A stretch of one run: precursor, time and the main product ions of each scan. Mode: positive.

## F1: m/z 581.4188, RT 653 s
strong (>30%): 581.4196
weak (<5%): 85.1028 103.0797 117.0925 133.0829 141.1674 331.2020 401.2629 431.2746 505.3371 563.3882 579.3582

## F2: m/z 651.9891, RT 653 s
strong (>30%): 648.7722 649.1080 649.4412
medium (5-30%): 141.1656 337.1098 649.7758 650.1088 650.4456
weak (<5%): 85.1036 117.0925 177.1127 228.1734 331.2093 373.2213

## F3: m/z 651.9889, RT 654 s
strong (>30%): 648.7728 649.1076 649.4433
medium (5-30%): 141.1659 337.1080 649.7772 650.1090
weak (<5%): 85.1029 117.0913 133.0872 257.1969 373.2220 431.2675

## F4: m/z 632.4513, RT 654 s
strong (>30%): 632.4550
weak (<5%): 85.1048 89.0622 133.0867 141.1676 142.1696 177.1153 191.1281 203.0544 233.1839 235.1831 331.2133 629.4326 629.7597

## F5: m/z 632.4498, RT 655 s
strong (>30%): 632.4528
weak (<5%): 85.1019 89.0589 117.0927 133.0891 141.1656 147.1033 175.1370 177.1146 199.2046 317.1999 365.1111 387.2393 505.3328 563.3790 621.4153 629.7601

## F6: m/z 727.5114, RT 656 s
strong (>30%): 727.5121
weak (<5%): 85.1035 117.0911 141.1657 148.9982 177.1155 184.0731 199.2072 250.1878 272.1985 301.2184 317.1962 361.2198 403.2358 417.2474 461.2758 519.3218 724.5040

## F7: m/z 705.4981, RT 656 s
strong (>30%): 705.5007
weak (<5%): 89.0606 117.0931 133.0906 141.1656 177.1161 203.0552 221.1653 250.1839 359.2077 365.1096 365.1432 648.7670 649.1069 649.4355 702.1387 702.8008 703.6027

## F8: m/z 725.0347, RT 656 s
strong (>30%): 85.1029 117.0937 133.0876 141.1662 148.9988 177.1135 199.2038 250.1905 272.1996 301.2198 461.2742 575.5073 597.4921 723.4978
medium (5-30%): 228.1732 257.1964 375.2400 621.4198

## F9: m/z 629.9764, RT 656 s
strong (>30%): 85.1027 117.0915 133.0877 141.1660 175.1350 199.2066 235.1800 365.1011 475.3120 621.4156
medium (5-30%): 89.0616 177.1164 191.1278 249.1716 257.2494 331.2106 563.3670

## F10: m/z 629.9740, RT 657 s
strong (>30%): 71.0870 85.1038 89.0612 133.0864 141.1664 199.2098 235.1775 329.1985 365.1083 387.2379 445.2796 446.3059 469.3571 475.3023 487.3530 505.3461 621.4236

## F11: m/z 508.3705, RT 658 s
strong (>30%): 508.3717
medium (5-30%): 506.5374
weak (<5%): 505.3429

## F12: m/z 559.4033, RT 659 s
strong (>30%): 559.4035
medium (5-30%): 556.0432 556.3805 556.7148
weak (<5%): 365.1075 557.0486 557.3734

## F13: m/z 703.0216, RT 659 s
strong (>30%): 89.0606 117.0947 133.0860 141.1667 177.1159 199.2075 203.0541 228.1733 250.1875 279.2079 317.1922 359.2068 365.1062 417.2463 575.5080 576.5090 648.7646 649.1056

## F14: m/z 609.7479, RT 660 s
strong (>30%): 609.7504
medium (5-30%): 133.0844 141.1675 447.2932 563.3831
weak (<5%): 117.0923 175.1356 186.1256 313.1999 331.2054 380.2433 389.2563 409.2732 438.2906 505.3375 590.0737 606.0748 606.4116

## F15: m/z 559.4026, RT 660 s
strong (>30%): 559.4023
medium (5-30%): 556.0482 556.3765 556.7166
weak (<5%): 85.1006 557.0434

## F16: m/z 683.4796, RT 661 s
strong (>30%): 683.4811
weak (<5%): 89.0623 117.0887 133.0879 141.1654 177.1138 228.1726 235.1564 257.1910 315.1799 317.1959 365.1383 366.1311 373.2223 634.0848 634.4246 679.4653 680.4628

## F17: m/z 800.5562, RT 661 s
strong (>30%): 800.5580
weak (<5%): 117.0917 141.1646 175.1373 199.2089 257.1939 257.2497 272.1978 279.2078 301.2211 316.2274 323.2343 331.2107 345.2439 417.2516 491.2833 798.0695 798.5883

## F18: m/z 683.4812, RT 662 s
strong (>30%): 683.4799
weak (<5%): 85.1052 133.0849 141.1646 177.1127 191.1264 228.1694 257.1901 315.1797 331.2144 365.0959 373.2189 375.2392 431.2642 679.4510 680.4587

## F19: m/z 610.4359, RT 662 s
strong (>30%): 610.4340
weak (<5%): 85.1006 89.0599 197.1170 205.1452 447.2907 459.3037 467.3163 505.3291 563.3784 564.3881 608.7360

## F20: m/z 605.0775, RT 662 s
strong (>30%): 605.0762
weak (<5%): 85.1030 89.0621 141.1629 177.1123 401.2548 409.2650 447.2931 467.3036 496.3236 505.3390 563.3875 602.5240 603.4207

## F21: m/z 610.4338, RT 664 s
strong (>30%): 610.4348
weak (<5%): 141.1660 203.0513 401.2481 447.2989 541.4039 590.0609 590.7352 608.7284

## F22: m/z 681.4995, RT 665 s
strong (>30%): 117.0912 133.0855 141.1637 177.1132 228.1714 257.1917 317.1942 331.2113 337.1071 365.1373 366.1399 373.2203 679.4623
medium (5-30%): 85.1040 191.1285 199.2054 286.2122 431.2666

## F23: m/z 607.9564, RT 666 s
strong (>30%): 604.7378 605.0732 605.4071
medium (5-30%): 605.7390 606.0740
weak (<5%): 141.1647 199.2059 606.4114

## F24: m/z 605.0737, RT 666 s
strong (>30%): 605.0743
medium (5-30%): 85.1022 141.1623
weak (<5%): 117.0952 199.0907 257.2457 331.2061 365.1023 389.2408 401.2485 431.2644 459.2903 505.3342 602.5285 603.4317

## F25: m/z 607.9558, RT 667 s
strong (>30%): 604.7386 605.0714 605.4083 605.7400
medium (5-30%): 606.0759
weak (<5%): 141.1631 606.4128

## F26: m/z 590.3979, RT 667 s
strong (>30%): 588.4189 590.3952
medium (5-30%): 365.1026 587.5519
weak (<5%): 85.1025 588.5489

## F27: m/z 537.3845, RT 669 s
strong (>30%): 537.3839
weak (<5%): 141.1622 203.0472 282.2800 283.2779 381.8037 535.3175

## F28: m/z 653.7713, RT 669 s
strong (>30%): 653.7678
medium (5-30%): 141.1619 337.1029
weak (<5%): 89.0579 131.1048 133.0859 175.1323 177.1111 191.1270 199.2009 235.1789 301.2112 331.2095 338.1086 387.2308 417.2452 431.2632 643.4740

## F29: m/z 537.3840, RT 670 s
strong (>30%): 537.3824
weak (<5%): 115.9631 203.0542 282.2813 283.2830 365.0971 366.1061 381.8009 534.5854 535.3193

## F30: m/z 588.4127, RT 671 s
strong (>30%): 588.4156
weak (<5%): 199.1987 365.1113 563.3678

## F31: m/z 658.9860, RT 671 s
strong (>30%): 85.1002 133.0847 141.1637 199.2034 235.1745 264.1955 387.2370 445.2737 639.0889 639.4276
medium (5-30%): 329.1925 447.3019 503.3170 638.7488

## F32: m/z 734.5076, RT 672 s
strong (>30%): 734.5074
medium (5-30%): 184.0719 731.4783 731.8132 732.1499 732.4816
weak (<5%): 85.1016 117.0901 141.1644 221.1623 250.1814 279.2025 279.7047 359.2015 417.2416 433.2289 475.2815 732.8135

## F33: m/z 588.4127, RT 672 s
strong (>30%): 588.4143
weak (<5%): 117.0896 141.1607 357.2190 365.1006

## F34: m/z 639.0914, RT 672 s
strong (>30%): 639.0897
weak (<5%): 117.0901 133.0864 141.1610 199.0932 199.2004 257.2444 323.2242 331.2045 345.2371 563.3682 621.4277

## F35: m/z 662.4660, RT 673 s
strong (>30%): 662.4642
weak (<5%): 85.1006 136.0620 141.1628 175.1312 445.2753 639.0936 660.9373

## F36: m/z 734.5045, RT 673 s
strong (>30%): 734.5040
medium (5-30%): 731.4755 731.8095 732.1448 732.4794
weak (<5%): 85.1000 117.0892 133.0810 141.1622 184.0724 228.1668 250.1815 279.2033 317.1941 417.2428 433.2260 475.2831 732.8178

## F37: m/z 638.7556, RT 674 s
strong (>30%): 638.7549
weak (<5%): 85.0996 117.0909 133.0822 141.1628 147.0992 235.1744 257.1873 331.2049 389.2563 401.2466 621.4159 622.4114

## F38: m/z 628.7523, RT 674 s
strong (>30%): 628.7504
medium (5-30%): 447.2940 625.0826 625.4170
weak (<5%): 117.0903 157.0996 351.2197 365.1043 380.2460 389.2432 438.2788 438.7816 467.3058 496.3194 505.3356 563.3643 621.4146 625.7459

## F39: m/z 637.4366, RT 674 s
strong (>30%): 85.1029 117.0912 133.0845 141.1631 199.2034 323.2269 387.2331 483.3577 634.4297 635.3918

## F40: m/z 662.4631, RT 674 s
strong (>30%): 662.4612
weak (<5%): 117.0918 141.1645 387.2304 445.2701 638.7596 639.0928 658.7641 659.4346 660.4451 660.4937 660.6721

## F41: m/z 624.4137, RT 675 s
strong (>30%): 622.0187
medium (5-30%): 539.9969 624.4133
weak (<5%): 477.9797 558.0093

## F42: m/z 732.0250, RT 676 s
strong (>30%): 85.1010 117.0912 133.0849 141.1608 184.0725 199.0907 279.2008 417.2374 475.2804 673.1105
medium (5-30%): 177.1091 199.2037 250.1804 315.2865 337.2430 533.3129 673.4516 729.5726

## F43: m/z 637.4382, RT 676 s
strong (>30%): 85.0995 117.0898 141.1626 199.2018 387.2316 482.3134 511.3324 621.4081 634.4200 635.1536

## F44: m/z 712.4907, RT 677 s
strong (>30%): 712.4899
weak (<5%): 85.0997 117.0897 133.0861 141.1616 161.1167 177.1127 199.0936 228.1664 257.1891 306.2752 313.2689 317.1915 373.2163 431.2548 453.3468 687.7836 688.1133

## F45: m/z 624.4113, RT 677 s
strong (>30%): 622.0180
medium (5-30%): 539.9957 624.4110
weak (<5%): 477.9809 558.0079

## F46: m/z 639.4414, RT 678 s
strong (>30%): 639.4413
weak (<5%): 85.0990 117.0898 141.1602 343.2007 401.2298 425.3139 459.2853 563.3717 621.4028

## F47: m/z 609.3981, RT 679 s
strong (>30%): 609.3989
weak (<5%): 117.0893 141.1624 199.0884 203.0510 365.0934 607.3983

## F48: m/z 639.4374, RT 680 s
strong (>30%): 639.4387
weak (<5%): 85.0993 117.0874 141.1610 199.2012 242.1801 401.2411 459.2793 505.3283 563.3652 621.4032 622.4073

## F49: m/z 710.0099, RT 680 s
strong (>30%): 117.0888 133.0814 141.1605 286.2095 365.0982 687.4458 687.7792 706.7941 707.1220 707.4622 707.7949
medium (5-30%): 177.1093 257.1924 331.2043 365.1356 431.2553 658.0936 658.4244

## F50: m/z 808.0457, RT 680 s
strong (>30%): 808.0450
weak (<5%): 117.0883 141.1624 177.1089 199.1992 279.1992 323.2246 331.2016 395.3054 417.2370 431.2580 447.2464 505.2862 563.3267 737.4902 750.8120 751.1502 805.5719

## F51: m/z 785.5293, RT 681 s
strong (>30%): 785.5305
weak (<5%): 85.0997 117.0893 141.1606 184.0687 199.2014 228.1660 233.1705 250.1764 272.1923 301.2145 317.1881 359.1951 403.2204 461.2644 783.5200 783.5955 783.8455

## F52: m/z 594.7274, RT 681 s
strong (>30%): 594.7225
weak (<5%): 283.0829 337.0897 365.0981

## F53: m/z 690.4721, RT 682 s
strong (>30%): 687.4438 687.7783 688.1102 690.4719
medium (5-30%): 688.4479 688.7834
weak (<5%): 141.1611 235.1709

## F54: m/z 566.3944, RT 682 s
strong (>30%): 566.3917
weak (<5%): 117.0880 282.2717 563.3633

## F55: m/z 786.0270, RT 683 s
strong (>30%): 786.0298
weak (<5%): 85.1005 117.0891 133.0836 141.1596 184.0693 199.2018 228.1664 250.1750 257.1837 272.1859 301.2126 403.2214 461.2675 783.5258 783.8528 784.1987 784.5132

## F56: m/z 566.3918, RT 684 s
strong (>30%): 566.3929
weak (<5%): 85.0978 141.1586 282.2701 310.3001 563.3747 564.5904

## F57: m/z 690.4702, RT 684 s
strong (>30%): 687.4415 687.7772 690.4698
medium (5-30%): 688.1099 688.4503
weak (<5%): 117.0872 141.1594 235.1717 387.2268 445.2706 688.7789

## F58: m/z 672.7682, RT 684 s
strong (>30%): 672.7672
medium (5-30%): 668.9674 669.4590
weak (<5%): 117.0897 141.1613 147.0945 177.1076 199.0895 199.2004 257.2431 331.2017 337.0946 365.0861 648.0930 648.4172 669.9067 669.9686 670.4170

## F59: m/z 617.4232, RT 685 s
strong (>30%): 617.4241
medium (5-30%): 477.9752 539.9902 614.3956
weak (<5%): 141.1569 289.9339 291.9264 351.9498 393.9589 413.9673 415.9597 455.9688 475.9795 558.0045 595.0468 614.0665 614.7382 615.3972

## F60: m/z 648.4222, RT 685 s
strong (>30%): 648.4217
medium (5-30%): 337.0988 447.2810
weak (<5%): 117.0880 313.1878 338.0991 371.2292 380.2325 389.2372 409.2585 438.2833 467.2863 475.2775 496.3124 505.3209 563.3657 621.4015 644.7475

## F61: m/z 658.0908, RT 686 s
strong (>30%): 658.0918
medium (5-30%): 141.1604
weak (<5%): 85.1004 177.1093 272.1892 301.2103 308.2155 331.2016 380.2361 417.2330 431.2531 453.2863 482.3035 609.3229 621.3978 655.4269

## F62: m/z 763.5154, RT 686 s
strong (>30%): 763.5139
weak (<5%): 141.1600 184.0658 199.1996 228.1682 250.1779 257.2401 279.1970 308.2165 317.1846 331.1995 337.2614 417.2340 457.2218 475.2716 707.1245 760.4821 761.4589

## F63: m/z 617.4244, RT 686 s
strong (>30%): 617.4238
medium (5-30%): 539.9894
weak (<5%): 85.0998 141.1580 331.9423 351.9440 353.9478 393.9585 413.9600 415.9580 455.9754 475.9813 477.9745 557.9963 614.0674 614.3948 614.7330 615.0706

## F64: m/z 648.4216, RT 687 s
strong (>30%): 648.4218
medium (5-30%): 337.0949 380.2330 447.2791
weak (<5%): 117.0876 371.2261 389.2407 438.2792 467.2930 496.3150 505.3245 506.3192 525.3331 563.3615 621.3994 632.0651 644.7474 645.5261

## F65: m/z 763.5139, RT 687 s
strong (>30%): 763.5122
weak (<5%): 117.0877 133.0830 141.1613 184.0683 250.1753 257.2394 279.1977 308.2191 417.2331 457.2200 475.2698 706.7931 707.1315 737.4688 760.1516 760.4645 761.4612

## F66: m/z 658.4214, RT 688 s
strong (>30%): 658.4245
weak (<5%): 99.1161 133.0826 141.1591 177.1071 199.0884 345.2064 365.0901 375.2137 389.2409 401.2416 445.2581 453.3373 482.2891 505.3142 621.4089 643.4153 656.6537

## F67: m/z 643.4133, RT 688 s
strong (>30%): 643.4122
medium (5-30%): 141.1571 331.1980 389.2359 409.2513 438.2747 447.2735 467.2887 496.3221 505.3160 525.3407 563.3583 621.3902
weak (<5%): 186.1185 233.1685 380.2363 438.7737 467.7943

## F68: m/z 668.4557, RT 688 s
strong (>30%): 668.4528
weak (<5%): 85.1005 117.0866 141.1582 147.0933 256.1925 365.0847 453.3294 611.3850 621.4004 643.4188 643.7433 644.0804 644.4016 644.7503 648.0812 648.4099 666.7560

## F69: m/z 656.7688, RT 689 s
strong (>30%): 117.0880 133.0862 141.1614 175.1265 199.0860 199.1998 205.1360 453.2783 453.3480 621.3947 653.4105 653.7474 654.4255 654.9099

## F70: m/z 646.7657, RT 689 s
strong (>30%): 643.4129 643.7457 644.0827 644.4155
medium (5-30%): 337.0949 644.7440
weak (<5%): 389.2372 409.2550 447.2780 505.3160 621.3994

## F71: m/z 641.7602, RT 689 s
strong (>30%): 117.0874 175.1279 331.1966 380.2355 389.2378 409.2550 417.2335 438.2748 447.2776 467.2892 467.7938 505.3148 563.3575 621.4056 638.8962 639.3912 639.4362 639.9329

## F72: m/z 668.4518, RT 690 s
strong (>30%): 668.4510
weak (<5%): 85.0984 89.0565 117.0897 141.1588 242.1765 365.0853 401.2337 621.3968 643.4111 643.7453 644.0818 648.0750 648.4164 648.7372 666.7584

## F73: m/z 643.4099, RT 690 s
strong (>30%): 643.4112
medium (5-30%): 389.2384 496.3139 505.3141
weak (<5%): 157.1010 380.7332 409.2566 409.7535 438.2711 447.2771 467.2907 467.7896 496.8167 563.3491 621.3992 622.3917 640.3800 640.4288

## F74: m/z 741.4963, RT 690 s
strong (>30%): 741.4948
medium (5-30%): 433.2178
weak (<5%): 85.0988 120.9621 141.1587 164.0018 228.1625 257.1836 286.2021 313.2626 373.2069 426.2212 431.2425 599.4818 721.7875 722.1207 737.4532 738.4807

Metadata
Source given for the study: food metagenome
Instrument: maXis
Preparation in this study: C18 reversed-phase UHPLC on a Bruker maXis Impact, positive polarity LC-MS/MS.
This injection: method: maXis Impact C18 RP-UHPLC positive mode; setting: food; material: home made stuffed peppers (cumin, salt, pepper, creamcheese, chedar cheese, mozerella cheese, bacon, jalipino peppers)
Project: GFOP CMI workshop test data
